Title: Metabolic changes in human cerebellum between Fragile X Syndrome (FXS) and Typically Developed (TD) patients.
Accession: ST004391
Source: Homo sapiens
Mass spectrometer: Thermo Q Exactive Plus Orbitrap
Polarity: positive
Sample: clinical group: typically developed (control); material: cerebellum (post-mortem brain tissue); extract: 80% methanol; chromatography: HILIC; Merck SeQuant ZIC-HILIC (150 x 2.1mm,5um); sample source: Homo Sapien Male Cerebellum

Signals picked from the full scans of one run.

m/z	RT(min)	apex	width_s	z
174.112	12.83	2.7e4	19	-
705.306	12.85	1.2e5	20	-
533.387	12.85	3.9e4	68	-
166.086	12.85	3.1e4	55	-
149.096	12.85	2.8e4	36	-
214.981	12.90	3.0e4	54	-
89.073	12.90	2.8e4	44	-
300.906	12.90	2.6e4	44	-
253.020	12.92	5.5e4	19	-
294.227	12.92	2.5e4	13	-
714.641	12.95	5.7e4	20	-
768.967	12.95	5.7e4	20	-
272.065	12.95	5.6e4	15	-
365.105	12.95	2.3e4	10	-
184.170	12.95	2.2e4	28	-
183.149	12.95	2.1e4	28	-
705.222	12.97	1.4e5	12	-
386.206	12.97	9.7e4	15	-
704.971	12.97	8.4e4	20	2
714.558	12.97	6.6e4	25	-
74.095	12.97	6.4e4	49	-
235.057	12.97	5.2e4	15	-
231.039	12.97	4.3e4	13	-
160.116	12.97	2.4e4	13	-
705.138	13.00	1.5e5	20	-
158.093	13.00	8.3e4	19	-
130.098	13.00	7.5e4	19	-
179.090	13.00	4.2e4	20	-
219.028	13.00	3.1e4	19	-
83.050	13.00	3.0e4	39	-
94.066	13.00	2.8e4	17	-
150.991	13.00	2.8e4	41	-
185.117	13.00	2.6e4	32	-
255.016	13.00	2.2e4	9	-
769.150	13.02	1.2e5	23	-
714.809	13.02	7.8e4	26	-
213.075	13.02	6.9e4	16	-
651.052	13.02	5.3e4	12	-
846.164	13.02	4.7e4	25	-
258.206	13.02	3.3e4	16	-
219.083	13.04	1.0e5	19	-
769.332	13.04	9.7e4	12	-
705.055	13.04	9.2e4	13	2
769.059	13.04	8.9e4	28	-
175.127	13.04	7.6e4	13	-
127.098	13.04	3.6e4	15	-
650.897	13.04	3.4e4	20	-
126.078	13.04	3.1e4	35	-
309.041	13.04	2.5e4	10	-
184.133	13.04	2.4e4	9	-
769.423	13.07	7.1e4	30	-
845.862	13.07	4.0e4	15	-
124.059	13.07	3.3e4	44	-
160.108	13.07	2.6e4	36	-
769.241	13.09	9.3e4	16	-
212.106	13.09	5.5e4	12	-
260.172	13.09	5.0e4	22	-
199.133	13.09	2.7e4	26	-
155.957	13.09	2.6e4	13	-
164.092	13.09	2.5e4	17	-
154.123	13.09	2.5e4	13	-
120.066	13.09	2.0e4	9	-
136.112	13.12	2.7e4	55	-
181.122	13.14	3.6e4	12	-
107.049	13.14	2.6e4	25	-
174.112	13.14	2.6e4	20	-
258.170	13.14	2.5e4	28	-
147.076	13.14	2.3e4	17	-
227.200	13.14	1.9e4	13	-
705.389	13.16	8.9e4	15	-
124.041	13.16	4.3e4	29	-
180.138	13.16	2.3e4	9	-
119.090	13.16	2.3e4	15	-
256.263	13.16	2.2e4	16	-
188.092	13.19	3.2e4	61	-
152.107	13.19	2.7e4	48	-
122.077	13.21	4.6e4	28	-
444.331	13.21	3.8e4	65	-
183.186	13.21	2.9e4	26	-
284.961	13.21	2.4e4	12	-
123.081	13.21	2.2e4	12	-
87.045	13.24	2.6e4	12	-
198.962	13.24	2.4e4	12	-
365.105	13.24	2.4e4	9	-
126.103	13.24	2.3e4	15	-
140.996	13.24	2.2e4	46	-
227.164	13.24	1.9e4	9	-
154.913	13.26	3.2e4	51	-
420.332	13.26	2.7e4	41	-
307.948	13.26	2.7e4	80	-
437.345	13.26	2.5e4	32	-
182.009	13.26	2.4e4	19	-
308.007	13.26	2.4e4	16	-
255.195	13.26	2.3e4	13	-
219.174	13.29	2.4e4	28	-
88.079	13.31	4.3e4	16	-
136.087	13.31	2.9e4	20	-
159.149	13.31	2.7e4	62	-
168.102	13.33	2.9e4	19	-
325.220	13.33	2.5e4	32	-
137.025	13.33	2.2e4	9	-
184.181	13.33	2.2e4	19	-
98.985	13.36	3.3e4	46	-
166.123	13.36	3.2e4	25	-
171.143	13.36	2.3e4	16	-
213.148	13.38	2.9e4	23	-
73.077	13.38	2.7e4	45	-
171.142	13.38	2.5e4	42	-
684.202	13.41	3.0e4	28	-
285.200	13.41	2.8e4	23	-
353.207	13.41	2.8e4	33	-
94.066	13.41	2.7e4	15	-
418.380	13.41	2.7e4	45	-
224.881	13.41	2.1e4	15	-
116.976	13.41	2.1e4	10	-
151.087	13.41	1.9e4	9	-
117.066	13.45	3.6e4	23	-
133.101	13.45	3.5e4	29	-
216.159	13.45	3.1e4	17	-
236.868	13.45	2.7e4	52	-
134.118	13.45	1.7e4	15	-
120.102	13.48	3.1e4	29	-
134.081	13.50	5.4e4	19	-
200.863	13.50	3.0e4	30	-
221.928	13.50	2.7e4	16	-
248.931	13.53	5.8e4	187	-
285.181	13.53	2.8e4	38	-
271.227	13.53	2.8e4	22	-
158.992	13.53	2.7e4	44	-
171.101	13.53	2.5e4	9	-
212.033	13.53	2.1e4	16	-
247.897	13.53	2.0e4	30	-
180.138	13.55	2.6e4	26	-
181.122	13.55	2.4e4	19	-
206.083	13.58	3.2e4	112	-
173.165	13.58	3.2e4	65	-
89.073	13.58	3.0e4	28	-
94.066	13.58	2.7e4	25	-
176.092	13.60	3.2e4	62	-
138.091	13.60	3.0e4	51	-
294.206	13.60	2.8e4	38	-
123.080	13.60	2.4e4	22	-
182.190	13.60	2.0e4	16	-
300.253	13.60	1.8e4	12	-
254.898	13.62	3.1e4	10	-
272.222	13.65	2.5e4	15	-
155.047	13.65	2.4e4	10	-
258.170	13.65	2.3e4	9	-
420.331	13.67	2.3e4	13	-
184.170	13.67	2.2e4	16	-
212.087	13.70	5.1e4	13	-
125.107	13.70	2.8e4	49	-
122.077	13.72	2.2e4	7	-
244.227	13.72	2.1e4	20	-
160.116	13.72	1.9e4	22	-
212.106	13.75	5.3e4	16	-
333.169	13.75	2.8e4	48	-
154.123	13.75	2.6e4	12	-
120.066	13.77	3.2e4	19	-
536.165	13.77	2.3e4	15	-
116.976	13.77	2.3e4	13	-
185.117	13.79	2.8e4	31	-
125.082	13.79	2.4e4	22	-
224.881	13.79	2.3e4	17	-
107.967	13.79	2.3e4	26	-
88.079	13.82	3.9e4	6	-
308.279	13.82	2.4e4	16	-
147.085	13.82	2.3e4	12	-
199.133	13.82	2.2e4	39	-
157.097	13.82	2.0e4	13	-
156.918	13.84	3.1e4	55	-
140.082	13.84	2.8e4	36	-
933.173	13.84	2.0e4	12	-
119.090	13.87	2.5e4	13	-
81.070	13.87	2.4e4	28	-
134.081	13.89	5.3e4	13	-
137.025	13.89	2.9e4	23	-
98.985	13.89	2.7e4	23	-
304.175	13.89	2.6e4	13	-
271.227	13.89	2.3e4	29	-
399.250	13.89	2.3e4	32	-
182.009	13.91	2.5e4	7	-
182.118	13.91	2.4e4	29	-
753.518	13.91	2.3e4	26	-
418.379	13.94	2.8e4	7	-
160.108	13.94	2.6e4	48	-
136.076	13.94	2.5e4	28	-
254.898	13.94	2.0e4	9	-
684.202	13.96	3.4e4	25	-
136.112	13.96	2.9e4	51	-
216.160	13.96	2.7e4	89	-
87.045	13.96	2.3e4	16	-
198.962	13.96	2.1e4	15	-
227.164	13.99	2.6e4	83	-
208.133	13.99	2.6e4	67	-
150.991	13.99	2.6e4	23	-
300.906	13.99	2.4e4	17	-
141.051	13.99	2.1e4	19	-
112.018	14.01	4.7e4	45	-
128.082	14.01	2.6e4	16	-
155.957	14.01	2.4e4	25	-
190.050	14.01	2.3e4	35	-
129.066	14.04	2.8e4	45	-
325.220	14.04	2.5e4	20	-
759.221	14.04	2.5e4	45	-
239.106	14.04	2.5e4	22	-
196.876	14.06	2.7e4	26	-
140.082	14.06	2.7e4	12	-
120.102	14.08	3.5e4	141	-
796.540	14.08	3.2e4	22	-
256.263	14.08	2.7e4	15	-
183.149	14.08	2.7e4	39	-
171.100	14.11	3.0e4	17	-
83.050	14.11	2.8e4	33	-
236.868	14.11	2.6e4	22	-
151.087	14.11	2.1e4	25	-
120.066	14.11	2.0e4	13	-
134.081	14.13	6.1e4	12	-
158.992	14.13	2.5e4	17	-
195.088	14.13	2.5e4	23	-
249.929	14.13	2.4e4	49	-
213.185	14.13	2.3e4	13	-
228.123	14.16	3.6e4	84	-
132.077	14.16	3.0e4	55	-
100.040	14.16	2.9e4	32	-
169.122	14.16	2.1e4	10	-
180.138	14.18	2.4e4	25	-
197.154	14.21	2.9e4	48	-
147.055	14.21	2.7e4	123	-
119.090	14.21	2.5e4	19	-
336.311	14.21	2.0e4	13	-
253.180	14.21	1.9e4	10	-
164.092	14.25	3.1e4	62	-
94.066	14.25	2.7e4	28	-
134.118	14.25	2.0e4	12	-
258.170	14.25	2.0e4	19	-
140.996	14.28	3.3e4	77	-
98.985	14.28	2.7e4	38	-
712.009	14.28	2.7e4	15	-
198.185	14.28	2.6e4	26	-
116.976	14.28	2.4e4	30	-
87.045	14.28	2.3e4	32	-
190.050	14.28	2.3e4	16	-
97.065	14.28	2.3e4	16	-
212.128	14.28	2.1e4	6	-
127.076	14.28	1.9e4	15	-
137.025	14.30	2.6e4	29	-
176.092	14.30	2.6e4	20	-
166.046	14.30	2.0e4	10	-
134.081	14.33	5.8e4	16	-
212.106	14.33	5.6e4	28	-
180.902	14.33	3.5e4	70	-
128.144	14.33	2.1e4	16	-
223.169	14.33	2.1e4	17	-
166.065	14.35	2.0e4	26	-
124.041	14.37	4.0e4	49	-
192.138	14.37	2.9e4	46	-
308.280	14.37	2.7e4	26	-
141.051	14.37	2.0e4	16	-
181.060	14.37	1.6e4	10	-
237.944	14.37	1.6e4	7	-
212.085	14.40	6.2e4	57	-
420.332	14.40	2.1e4	26	-
278.898	14.42	4.3e4	215	-
150.991	14.42	2.7e4	31	-
365.105	14.42	2.3e4	45	-
536.165	14.45	2.8e4	49	-
211.169	14.45	2.7e4	64	-
173.165	14.45	2.6e4	57	-
256.263	14.45	2.6e4	10	-
304.175	14.47	3.3e4	99	-
271.227	14.47	2.6e4	58	-
143.118	14.47	2.5e4	42	-
126.103	14.47	2.5e4	15	-
182.190	14.47	2.5e4	15	-
325.143	14.47	2.2e4	13	-
98.060	14.47	1.9e4	10	-
74.100	14.50	6.5e4	10	-
134.081	14.50	5.5e4	13	-
174.112	14.50	3.2e4	48	-
254.898	14.50	2.7e4	35	-
247.898	14.50	2.6e4	25	-
156.007	14.52	4.4e4	309	-
182.009	14.52	3.1e4	94	-
309.041	14.52	2.8e4	125	-
136.087	14.52	2.7e4	58	-
251.201	14.52	2.7e4	28	-
158.991	14.52	2.6e4	10	-
249.893	14.52	2.2e4	20	-
238.936	14.54	3.0e4	32	-
204.123	14.54	2.0e4	20	-
173.156	14.54	1.9e4	13	-
100.040	14.57	2.9e4	65	-
74.095	14.59	4.6e4	13	-
238.952	14.59	3.1e4	48	-
198.962	14.59	2.8e4	65	-
300.906	14.59	2.5e4	22	-
229.236	14.59	2.3e4	16	-
237.944	14.59	1.9e4	10	-
119.090	14.62	3.0e4	13	-
184.170	14.62	2.5e4	17	-
253.180	14.62	2.2e4	19	-
212.105	14.64	5.0e4	10	-
285.181	14.64	2.7e4	48	-
123.081	14.64	2.2e4	44	-
255.232	14.64	2.1e4	7	-
418.379	14.67	3.2e4	113	-
307.949	14.67	2.2e4	9	-
105.045	14.67	1.6e4	9	-
155.957	14.69	2.0e4	6	-
143.011	14.69	2.0e4	9	-
149.096	14.71	2.8e4	144	-
154.123	14.71	2.7e4	45	-
96.064	14.71	2.6e4	31	-
144.065	14.71	2.6e4	41	-
171.100	14.74	2.8e4	28	-
138.055	14.74	2.6e4	17	-
94.066	14.74	2.3e4	38	-
83.050	14.74	2.2e4	22	-
184.133	14.74	2.1e4	16	-
166.123	14.76	2.5e4	45	-
236.868	14.79	2.8e4	48	-
316.285	14.79	2.5e4	35	-
156.918	14.79	2.5e4	41	-
235.081	14.79	2.3e4	13	-
251.070	14.79	1.8e4	15	-
87.045	14.81	2.6e4	23	-
258.939	14.81	2.6e4	42	-
132.077	14.81	2.2e4	7	-
126.103	14.81	2.2e4	30	-
258.170	14.81	2.0e4	32	-
201.123	14.81	1.8e4	15	-
174.149	14.83	2.7e4	49	-
120.089	14.83	2.7e4	15	-
187.097	14.83	2.6e4	9	-
120.973	14.83	2.4e4	17	-
125.096	14.83	2.0e4	17	-
134.081	14.86	5.8e4	39	-
285.200	14.86	2.8e4	118	-
216.878	14.86	2.7e4	32	-
302.196	14.86	2.6e4	13	-
227.200	14.86	2.5e4	16	-
190.050	14.86	2.4e4	19	-
420.331	14.86	2.3e4	9	-
239.106	14.86	2.2e4	15	-
141.051	14.86	2.2e4	23	-
198.124	14.86	2.0e4	15	-
307.949	14.86	1.8e4	9	-
131.082	14.88	2.3e4	28	-
118.069	14.88	2.3e4	10	-
226.180	14.88	1.9e4	25	-
182.190	14.91	3.0e4	32	-
126.078	14.91	2.8e4	38	-
244.227	14.91	2.1e4	12	-
753.518	14.91	2.0e4	16	-
183.149	14.93	2.9e4	54	-
136.112	14.93	2.4e4	19	-
212.033	14.93	2.2e4	39	-
237.944	14.96	2.2e4	12	-
247.897	14.96	2.1e4	22	-
120.066	14.96	1.7e4	9	-
187.097	14.98	2.8e4	30	-
183.186	14.98	2.5e4	20	-
196.133	14.98	2.1e4	17	-
171.109	14.98	1.7e4	16	-
212.105	15.03	5.6e4	15	-
211.169	15.03	3.0e4	46	-
238.952	15.03	2.8e4	45	-
116.976	15.03	2.7e4	29	-
123.081	15.03	2.7e4	17	-
138.055	15.03	2.3e4	13	-
184.170	15.03	2.3e4	29	-
171.117	15.03	1.7e4	12	-
125.108	15.05	3.2e4	119	-
225.185	15.05	2.0e4	19	-
685.202	15.08	2.1e4	15	-
208.133	15.10	4.1e4	86	-
201.976	15.10	3.8e4	330	-
196.876	15.10	2.9e4	15	-
325.143	15.10	2.7e4	6	-
107.967	15.10	2.0e4	15	-
121.101	15.10	1.8e4	7	-
212.087	15.13	5.8e4	23	-
137.071	15.13	2.0e4	32	-
96.064	15.15	2.9e4	26	-
107.050	15.15	2.7e4	93	-
219.028	15.15	2.6e4	12	-
126.066	15.15	2.5e4	28	-
154.123	15.15	2.3e4	20	-
137.025	15.15	2.2e4	38	-
759.221	15.17	3.1e4	28	-
256.263	15.17	3.0e4	36	-
143.118	15.17	2.8e4	60	-
159.149	15.17	2.5e4	55	-
159.157	15.17	2.2e4	23	-
118.069	15.17	2.1e4	10	-
212.128	15.17	2.0e4	22	-
533.387	15.20	3.2e4	103	-
294.227	15.20	2.7e4	105	-
212.106	15.22	5.0e4	15	-
